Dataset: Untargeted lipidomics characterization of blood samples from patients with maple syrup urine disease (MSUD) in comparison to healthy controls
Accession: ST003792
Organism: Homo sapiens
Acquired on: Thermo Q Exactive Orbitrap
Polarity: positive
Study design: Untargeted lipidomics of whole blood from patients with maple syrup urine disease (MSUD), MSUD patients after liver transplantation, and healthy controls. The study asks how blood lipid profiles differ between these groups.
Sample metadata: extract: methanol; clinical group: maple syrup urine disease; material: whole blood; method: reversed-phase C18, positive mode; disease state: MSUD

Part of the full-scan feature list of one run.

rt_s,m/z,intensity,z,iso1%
29,297.1331,5.2e4,-,-
29,588.1882,5.0e4,-,-
29,133.0971,5.0e4,-,-
29,272.0172,4.7e4,-,-
29,346.0092,4.4e4,-,-
29,341.0031,4.3e4,-,-
29,428.0365,3.0e4,-,-
29,281.0784,2.4e4,-,-
29,134.0448,2.2e4,-,-
29,295.0940,2.1e4,-,-
29,285.1096,2.1e4,-,-
29,323.1251,2.0e4,-,-
29,239.0679,1.9e4,-,-
29,297.1459,1.9e4,-,-
29,253.0834,1.7e4,-,-
29,171.0052,1.4e4,-,-
30,341.0699,1.2e5,-,-
30,277.0835,3.2e4,-,-
30,307.0831,2.8e4,-,-
30,425.1360,2.5e4,-,-
30,317.1358,2.3e4,-,-
30,269.0783,2.2e4,-,-
30,287.0888,2.2e4,-,-
30,204.1228,1.7e4,-,-
30,649.1208,1.6e4,-,-
32,423.2883,1.9e5,-,-
32,570.2459,1.5e5,1,35
32,488.2998,1.3e5,1,32
32,460.2685,9.4e4,1,32
32,551.1441,7.4e4,-,-
32,500.2999,6.3e4,-,-
32,516.3314,5.9e4,-,-
32,431.2061,4.6e4,-,-
32,309.1094,4.5e4,-,-
32,474.2842,4.4e4,-,-
32,283.0939,3.7e4,-,-
32,499.1147,3.2e4,-,-
32,349.0175,2.3e4,-,-
32,604.2066,2.2e4,-,-
32,364.9638,2.2e4,-,-
32,325.1409,1.9e4,-,-
32,366.9618,1.9e4,-,-
32,385.1619,1.6e4,-,-
33,343.2952,1.8e5,-,-
33,359.3265,5.9e4,-,-
33,353.0784,5.2e4,-,-
33,240.2319,3.8e4,-,-
33,225.0522,1.8e4,-,-
33,365.1359,1.5e4,-,-
34,189.0522,8.6e4,-,-
34,231.0992,7.1e4,-,-
34,195.1016,6.7e4,-,-
34,186.0794,6.6e4,-,-
34,167.0484,5.7e4,-,-
34,311.1251,5.5e4,-,-
34,352.2244,5.3e4,-,-
34,839.3521,5.2e4,1,64
34,275.1253,2.9e4,-,-
34,299.1384,2.6e4,-,-
34,500.2775,2.3e4,-,-
34,247.0941,2.3e4,-,-
34,169.0373,1.8e4,-,-
34,181.0719,1.6e4,-,-
34,297.1096,1.6e4,-,-
34,369.3514,1.5e4,-,-
34,153.0656,1.5e4,-,-
36,367.2377,1.6e5,1,25
36,404.2193,1.3e5,1,28
36,434.2072,5.6e4,-,-
36,315.0838,4.2e4,-,-
36,279.2317,3.8e4,-,-
36,277.2160,3.5e4,-,-
36,333.1823,2.2e4,-,-
36,271.2264,2.0e4,-,-
36,305.1360,1.9e4,-,-
36,329.2085,1.8e4,-,-
37,445.2460,2.1e5,1,23
37,437.1932,1.9e5,1,24
37,281.1381,1.8e5,1,14
37,474.2978,9.1e4,1,32
37,295.2266,4.6e4,-,-
37,488.3150,3.4e4,-,-
37,135.0805,3.0e4,-,-
37,375.0791,2.8e4,-,-
37,295.1175,2.8e4,-,-
37,409.1734,2.1e4,-,-
37,257.2334,1.7e4,-,-
38,467.1827,6.0e4,-,-
38,227.1060,4.9e4,-,-
38,397.2007,4.6e4,-,-
38,370.2949,4.0e4,-,-
38,535.1701,3.6e4,-,-
38,164.1282,1.6e4,-,-
39,158.1652,8.5e4,-,-
39,303.2317,4.2e4,-,-
39,407.1380,3.5e4,-,-
39,262.2529,3.3e4,-,-
39,487.2800,3.0e4,-,-
39,183.0978,2.9e4,-,-
39,242.1236,1.8e4,-,-
39,233.1493,1.3e4,-,-
39,155.0815,1.3e4,-,-
41,223.0636,1.8e5,-,-
41,244.1029,6.3e4,-,-
41,283.1212,3.8e4,-,-
41,166.0515,3.8e4,-,-
41,369.1825,3.3e4,-,-
41,224.0628,2.6e4,-,-
41,185.0857,2.1e4,-,-
41,264.0901,2.1e4,-,-
41,456.2868,2.0e4,-,-
41,184.0455,1.8e4,-,-
41,283.1438,1.8e4,-,-
41,225.0597,1.7e4,-,-
41,687.2025,1.4e4,-,-
42,414.3364,9.6e4,-,-
42,285.2900,2.2e4,-,-
42,221.1229,1.7e4,-,-
42,218.1387,1.5e4,-,-
43,613.1828,1.3e4,-,-
43,175.0016,1.1e4,-,-
43,283.9930,1.0e4,-,-
45,206.0774,6.1e4,-,-
45,297.2420,3.1e4,-,-
45,366.2400,2.8e4,-,-
45,298.1871,1.8e4,-,-
45,166.0545,1.7e4,-,-
46,752.1087,1.7e4,-,-
46,834.2381,1.0e4,-,-
47,546.2825,1.5e5,1,31
47,714.1535,1.3e5,1,41
47,570.2824,3.4e4,-,-
47,225.0719,2.9e4,-,-
47,373.1207,2.7e4,-,-
47,522.2822,2.4e4,-,-
47,389.0950,2.3e4,-,-
47,373.3223,2.1e4,-,-
47,505.1829,1.4e4,-,-
47,272.2219,1.2e4,-,-
47,981.2782,1.1e4,-,-
47,183.1380,1.1e4,-,-
47,208.0750,1.0e4,-,-
47,616.1345,9.6e3,-,-
47,1054.2948,9.1e3,-,-
49,614.1817,1.7e5,1,37
49,657.2029,1.2e5,1,45
49,698.1796,6.5e4,1,41
49,484.2541,3.8e4,-,-
49,736.1358,2.2e4,-,-
49,675.2420,2.1e4,-,-
49,154.1227,1.0e4,-,-
49,151.0866,9.6e3,-,-
50,1231.3461,4.4e4,1,92
50,416.2673,4.2e4,-,-
50,336.3107,2.0e4,-,-
50,1249.3572,2.0e4,-,-
50,455.2538,2.0e4,-,-
50,243.1185,1.9e4,-,-
50,435.1566,1.8e4,-,-
50,758.5689,1.6e4,-,-
50,524.2537,1.5e4,-,-
50,448.9785,1.1e4,-,-
51,304.2997,9.2e4,1,17
51,202.0923,6.6e4,-,-
51,460.2937,4.7e4,-,-
51,522.2381,3.5e4,-,-
51,423.1563,2.9e4,-,-
51,621.3030,1.7e4,-,-
51,763.3017,1.4e4,-,-
51,420.3186,1.2e4,-,-
51,253.1909,1.1e4,-,-
52,451.3200,7.0e4,-,-
52,449.1487,1.9e4,-,-
52,451.1646,1.7e4,-,-
52,424.3632,1.7e4,-,-
52,679.2430,1.4e4,-,-
54,422.3262,1.8e5,1,27
54,230.2479,1.2e5,1,13
54,572.2985,4.4e4,-,-
54,222.0549,1.8e4,-,-
54,468.3893,1.7e4,-,-
54,165.0910,1.3e4,-,-
54,153.0657,1.2e4,-,-
54,212.1281,9.7e3,-,-
54,349.0074,9.2e3,-,-
55,185.0821,4.7e4,-,-
55,144.9821,1.5e4,-,-
55,221.1536,1.3e4,-,-
55,274.1644,1.1e4,-,-
56,371.3265,7.1e4,-,-
56,409.2829,3.6e4,-,-
56,542.2064,2.4e4,-,-
56,187.0966,1.1e4,-,-
57,337.2736,3.0e4,-,-
57,476.2769,2.9e4,-,-
57,459.2503,2.1e4,-,-
57,435.2506,2.1e4,-,-
57,251.1640,1.2e4,-,-
57,314.2689,1.0e4,-,-
57,164.1071,8.2e3,-,-
